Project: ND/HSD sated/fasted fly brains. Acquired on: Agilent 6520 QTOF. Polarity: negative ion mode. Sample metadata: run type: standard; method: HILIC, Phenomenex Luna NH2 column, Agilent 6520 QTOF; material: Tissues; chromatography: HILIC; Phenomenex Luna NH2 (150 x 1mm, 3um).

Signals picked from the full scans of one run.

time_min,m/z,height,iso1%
27.00,318.516,1.2e3,-
27.00,312.981,9.6e2,-
27.00,762.769,8.1e2,37
27.00,114.927,7.9e2,-
27.02,270.934,8.9e2,-
27.02,408.827,8.2e2,-
27.03,371.868,1.5e3,-
27.03,655.794,1.4e3,-
27.03,314.899,1.3e3,-
27.03,276.880,1.1e3,-
27.03,431.837,9.4e2,-
27.03,400.864,7.6e2,-
27.03,735.773,7.0e2,-
27.05,637.786,1.4e3,-
27.05,492.800,7.9e2,-
27.05,435.085,6.4e2,-
27.07,196.906,1.6e3,-
27.07,330.848,8.1e2,-
27.08,399.864,1.6e3,-
27.08,317.890,9.4e2,-
27.08,362.897,7.6e2,-
27.08,983.986,7.2e2,-
27.10,98.953,7.0e2,-
27.12,596.817,1.9e3,52
27.12,330.911,1.0e3,-
27.12,212.917,7.9e2,-
27.12,672.754,6.9e2,-
27.12,804.767,6.7e2,-
27.13,501.839,1.8e3,-
27.13,621.825,1.1e3,-
27.13,735.767,7.3e2,-
27.13,521.849,6.9e2,-
27.13,435.080,6.2e2,-
27.15,432.833,9.9e2,-
27.15,226.011,8.7e2,-
27.15,340.893,8.5e2,-
27.15,381.906,7.4e2,-
27.15,561.821,6.2e2,-
27.15,543.849,6.1e2,-
27.17,337.063,9.7e2,-
27.18,442.870,1.7e3,-
27.18,400.862,7.6e2,-
27.18,581.944,6.8e2,-
27.18,624.821,6.4e2,-
27.20,339.899,1.2e3,-
27.20,478.838,9.3e2,-
27.20,177.041,7.6e2,-
27.20,562.843,7.1e2,-
27.20,778.771,6.7e2,-
27.22,339.897,1.6e3,-
27.22,276.929,1.0e3,-
27.22,522.986,8.9e2,30
27.22,313.902,7.9e2,-
27.22,319.887,7.3e2,-
27.23,455.835,1.9e3,-
27.23,253.020,1.1e3,-
27.23,623.823,9.0e2,-
27.23,317.894,7.5e2,-
27.23,593.780,6.8e2,-
27.25,288.913,1.4e3,-
27.25,354.857,1.4e3,-
27.25,235.182,1.4e3,-
27.25,699.800,1.1e3,-
27.25,431.833,9.2e2,-
27.25,416.269,8.5e2,-
27.27,477.840,1.8e3,-
27.27,502.834,1.3e3,30
27.27,459.828,7.7e2,46
27.27,543.952,7.1e2,-
27.27,193.057,6.9e2,-
27.27,94.982,6.6e2,-
27.30,176.933,6.3e2,-
27.32,655.788,1.1e3,-
27.32,283.262,7.5e2,-
27.32,521.845,7.3e2,-
27.33,622.826,1.7e3,-
27.35,209.935,8.1e2,-
27.37,122.033,9.2e2,-
27.37,435.083,8.8e2,-
27.38,560.805,1.2e3,-
27.40,281.249,1.5e3,-
27.40,726.786,6.1e2,-
27.42,551.818,7.3e2,-
27.42,272.879,7.1e2,-
27.42,168.963,6.1e2,-
27.43,330.915,1.2e3,-
27.43,502.837,1.2e3,-
27.43,173.077,1.1e3,-
27.43,759.774,7.8e2,-
27.43,198.954,7.5e2,-
27.45,490.805,1.4e3,-
27.45,176.048,1.0e3,-
27.47,265.148,6.5e2,-
27.48,560.811,1.2e3,-
27.50,325.186,6.5e2,-
27.52,293.178,1.1e3,-
27.52,613.788,8.0e2,-
27.52,212.916,6.2e2,-
27.53,254.907,8.1e2,-
27.53,434.973,7.9e2,-
